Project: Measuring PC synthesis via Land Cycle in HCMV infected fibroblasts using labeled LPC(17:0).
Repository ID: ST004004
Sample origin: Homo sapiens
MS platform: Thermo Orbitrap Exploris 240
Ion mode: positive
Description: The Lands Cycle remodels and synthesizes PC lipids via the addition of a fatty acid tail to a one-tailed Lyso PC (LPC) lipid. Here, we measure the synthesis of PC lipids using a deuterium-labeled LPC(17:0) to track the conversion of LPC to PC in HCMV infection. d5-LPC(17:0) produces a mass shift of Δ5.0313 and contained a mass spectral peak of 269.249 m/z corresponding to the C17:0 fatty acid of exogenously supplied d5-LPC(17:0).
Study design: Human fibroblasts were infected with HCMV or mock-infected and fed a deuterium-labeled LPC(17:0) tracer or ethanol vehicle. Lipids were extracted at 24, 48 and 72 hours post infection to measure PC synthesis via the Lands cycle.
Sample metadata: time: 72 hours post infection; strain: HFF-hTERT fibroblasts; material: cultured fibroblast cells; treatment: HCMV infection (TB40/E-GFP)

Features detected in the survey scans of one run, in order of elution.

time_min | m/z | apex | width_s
5.53 | 527.403 | 2.5e5 | 4
5.53 | 631.309 | 2.1e5 | 4
5.53 | 493.314 | 1.7e5 | 6
5.53 | 309.279 | 1.5e5 | 6
5.53 | 715.526 | 1.2e5 | 9
5.53 | 247.242 | 1.2e5 | 4
5.53 | 360.206 | 1.1e5 | 8
5.53 | 300.290 | 9.6e4 | 4
5.53 | 483.347 | 9.4e4 | 21
5.54 | 626.354 | 1.3e6 | 4
5.54 | 710.448 | 1.2e6 | 4
5.54 | 356.212 | 1.1e6 | 9
5.54 | 487.447 | 9.5e5 | 5
5.54 | 317.305 | 7.8e5 | 5
5.54 | 303.208 | 5.2e5 | 9
5.54 | 696.432 | 3.7e5 | 3
5.54 | 535.254 | 3.6e5 | 4
5.54 | 698.541 | 3.4e5 | 3
5.54 | 473.431 | 2.2e5 | 5
5.54 | 668.401 | 1.5e5 | 3
5.54 | 274.982 | 1.2e5 | 5
5.54 | 264.998 | 1.1e5 | 3
5.55 | 397.292 | 2.6e5 | 7
5.55 | 664.511 | 1.9e5 | 4
5.55 | 505.390 | 1.4e5 | 6
5.55 | 992.744 | 9.0e4 | 3
5.56 | 235.206 | 2.0e5 | 9
5.56 | 476.431 | 1.7e5 | 5
5.57 | 315.232 | 5.5e5 | 6
5.57 | 693.531 | 1.3e5 | 6
5.57 | 539.551 | 1.2e5 | 4
5.58 | 363.251 | 4.1e5 | 4
5.58 | 427.339 | 4.0e5 | 5
5.58 | 405.358 | 1.8e5 | 5
5.58 | 536.371 | 1.5e5 | 7
5.58 | 948.719 | 1.2e5 | 4
5.58 | 483.377 | 1.1e5 | 4
5.59 | 567.582 | 1.1e6 | 4
5.59 | 442.389 | 3.9e5 | 4
5.59 | 654.515 | 2.9e5 | 4
5.59 | 341.269 | 2.0e5 | 4
5.59 | 431.169 | 1.9e5 | 3
5.59 | 589.564 | 1.6e5 | 3
5.59 | 309.290 | 1.0e5 | 4
5.59 | 262.253 | 9.7e4 | 6
5.60 | 385.415 | 1.8e5 | 5
5.60 | 267.232 | 1.4e5 | 9
5.60 | 694.032 | 1.4e5 | 4
5.60 | 363.182 | 1.3e5 | 3
5.60 | 334.311 | 1.3e5 | 4
5.60 | 342.337 | 1.2e5 | 4
5.60 | 386.399 | 1.1e5 | 3
5.60 | 723.054 | 1.0e5 | 3
5.60 | 464.373 | 1.0e5 | 6
5.60 | 528.410 | 9.4e4 | 9
5.61 | 355.252 | 2.2e5 | 3
5.61 | 613.395 | 1.8e5 | 8
5.61 | 295.195 | 1.5e5 | 4
5.61 | 402.394 | 1.4e5 | 7
5.62 | 664.585 | 3.0e5 | 6
5.62 | 653.503 | 2.5e5 | 4
5.62 | 430.279 | 1.5e5 | 2
5.62 | 905.697 | 1.3e5 | 3
5.62 | 674.483 | 1.0e5 | 4
5.62 | 265.216 | 1.0e5 | 19
5.63 | 630.421 | 3.2e5 | 7
5.63 | 360.347 | 2.0e5 | 6
5.63 | 428.279 | 1.8e5 | 8
5.63 | 450.288 | 1.8e5 | 6
5.63 | 311.179 | 1.7e5 | 3
5.63 | 355.070 | 1.6e5 | 7
5.63 | 444.272 | 1.4e5 | 8
5.63 | 722.551 | 1.4e5 | 4
5.64 | 368.425 | 1.1e6 | 6
5.64 | 1113.888 | 9.7e5 | 4
5.64 | 726.642 | 9.3e5 | 4
5.64 | 343.321 | 9.1e5 | 5
5.64 | 1107.934 | 8.4e5 | 4
5.64 | 770.650 | 8.1e5 | 4
5.64 | 406.298 | 6.7e5 | 7
5.64 | 1072.678 | 5.6e5 | 4
5.64 | 715.626 | 5.5e5 | 4
5.64 | 774.592 | 5.0e5 | 6
5.64 | 791.599 | 4.4e5 | 4
5.64 | 1135.943 | 3.8e5 | 3
5.64 | 783.686 | 3.6e5 | 4
5.64 | 610.489 | 3.4e5 | 4
5.64 | 805.616 | 3.3e5 | 4
5.64 | 424.308 | 3.3e5 | 6
5.64 | 860.667 | 3.2e5 | 4
5.64 | 764.571 | 3.1e5 | 4
5.64 | 299.294 | 3.0e5 | 6
5.64 | 345.336 | 2.5e5 | 6
5.64 | 786.644 | 2.4e5 | 4
5.64 | 731.597 | 2.3e5 | 3
5.64 | 642.603 | 2.1e5 | 4
5.64 | 452.304 | 2.1e5 | 6
5.64 | 539.321 | 1.9e5 | 6
5.64 | 713.625 | 1.9e5 | 7
5.64 | 445.349 | 1.8e5 | 6
